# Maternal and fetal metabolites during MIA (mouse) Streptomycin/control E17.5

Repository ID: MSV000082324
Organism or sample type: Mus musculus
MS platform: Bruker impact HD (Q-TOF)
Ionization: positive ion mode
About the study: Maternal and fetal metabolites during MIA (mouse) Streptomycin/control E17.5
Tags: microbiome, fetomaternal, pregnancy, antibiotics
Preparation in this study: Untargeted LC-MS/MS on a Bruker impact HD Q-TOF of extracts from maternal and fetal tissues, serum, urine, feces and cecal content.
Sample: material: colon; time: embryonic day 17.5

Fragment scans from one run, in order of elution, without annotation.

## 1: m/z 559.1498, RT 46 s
291.0708 [100%]
159.0304 [44%]
422.1026 [19%]
224.0375 [17%]
290.0628 [15%]
137.0460 [14%]
559.1542 [12%]
329.0458 [10%]
309.9921 [7%]
120.0781 [5%]
345.0229 [5%]
323.1777 [5%]
447.0421 [5%]
291.0019 [5%]
292.0630 [5%]
433.0930 [5%]
225.0459 [4%]
281.0753 [4%]

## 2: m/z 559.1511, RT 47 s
291.0684 [100%]
159.0301 [53%]
224.0421 [37%]
137.0486 [32%]
292.0748 [25%]
422.0944 [25%]
290.0661 [19%]
193.0145 [17%]
174.9961 [15%]
356.0750 [12%]
339.0245 [9%]
138.0550 [9%]
165.0238 [9%]
431.1020 [9%]
209.0322 [7%]
360.8410 [7%]
209.9732 [7%]
363.0885 [6%]

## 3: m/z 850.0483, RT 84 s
808.0016 [100%]
850.0436 [25%]
808.9954 [12%]
675.9739 [10%]
563.9583 [6%]
359.9439 [5%]
251.0937 [5%]
530.4324 [5%]
278.2390 [4%]
657.9587 [4%]
336.9316 [4%]
723.5397 [4%]
317.9373 [4%]
354.2608 [4%]
451.9632 [4%]
256.9686 [4%]
292.9042 [4%]
405.8477 [4%]

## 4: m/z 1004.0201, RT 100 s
943.9880 [100%]
944.9968 [23%]
982.3642 [15%]
663.9361 [15%]
712.8974 [13%]
84.0805 [11%]
531.9517 [11%]
607.0190 [11%]
943.2719 [11%]
344.1758 [11%]
388.0081 [11%]
943.8495 [11%]
946.0008 [11%]
314.9402 [10%]
407.2472 [10%]
623.7007 [10%]
238.7759 [10%]
347.0321 [10%]

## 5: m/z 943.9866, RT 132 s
943.9947 [100%]
115.0410 [10%]
581.9922 [9%]
690.4004 [9%]
679.9379 [8%]
481.1252 [8%]
804.9240 [8%]
725.6689 [7%]
385.8560 [7%]
662.6605 [7%]
492.7328 [6%]
675.7154 [6%]
689.4195 [6%]
439.6826 [6%]
696.9289 [6%]
507.4890 [6%]
601.9831 [6%]
227.0339 [6%]

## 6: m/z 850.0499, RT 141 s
808.0078 [100%]
850.0497 [62%]
523.9512 [17%]
809.0060 [16%]
809.0670 [14%]
110.1315 [12%]
636.0067 [12%]
662.9906 [11%]
564.9503 [10%]
247.9355 [10%]
807.9336 [10%]
572.1923 [9%]
676.8058 [9%]
591.2851 [9%]
722.7904 [8%]
719.9513 [8%]
729.9717 [8%]
135.0056 [8%]

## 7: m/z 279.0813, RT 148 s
148.0762 [100%]
279.0805 [99%]
132.0130 [51%]
190.0343 [24%]
174.0809 [14%]
134.0655 [11%]
146.0297 [9%]
133.0217 [7%]
192.0446 [7%]
274.9225 [6%]
260.0953 [6%]
134.0038 [6%]
275.1144 [5%]
135.0235 [5%]
147.0649 [5%]
148.0265 [5%]
212.1138 [5%]
146.0623 [5%]

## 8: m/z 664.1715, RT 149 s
664.1703 [100%]
566.2028 [24%]
567.2001 [12%]
261.1292 [9%]
526.5240 [9%]
437.1541 [9%]
566.1621 [9%]
293.1035 [8%]
568.2125 [8%]
231.0391 [8%]
204.0352 [7%]
254.9945 [7%]
203.0511 [7%]
325.1049 [7%]
429.9341 [7%]
589.8561 [7%]
251.1744 [6%]
343.8792 [6%]

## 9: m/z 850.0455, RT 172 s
807.9999 [100%]
850.0507 [25%]
808.9987 [13%]
457.3547 [10%]
541.9810 [10%]
647.0447 [10%]
675.9661 [10%]
583.9789 [9%]
506.8979 [9%]
382.8574 [9%]
563.9631 [9%]
807.8217 [9%]
359.9460 [8%]
349.0258 [7%]
339.9395 [7%]
510.5119 [7%]
495.9543 [6%]
700.9269 [6%]

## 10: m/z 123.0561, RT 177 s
123.0571 [100%]
99.5324 [16%]
108.5389 [7%]
93.6387 [7%]
80.0513 [4%]
79.0549 [3%]
114.2186 [3%]

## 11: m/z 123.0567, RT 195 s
123.0565 [100%]
104.0506 [5%]
77.0381 [5%]
83.0233 [4%]

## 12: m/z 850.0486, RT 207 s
807.9972 [100%]
850.0548 [17%]
808.9882 [14%]
651.9015 [12%]
675.9799 [9%]
269.1264 [8%]
602.5688 [8%]
596.6211 [8%]
664.2858 [7%]
832.6973 [7%]
847.3538 [7%]
245.1734 [7%]
542.9797 [7%]
713.5804 [7%]
826.6694 [7%]
848.3727 [6%]
657.5681 [6%]
245.9409 [6%]
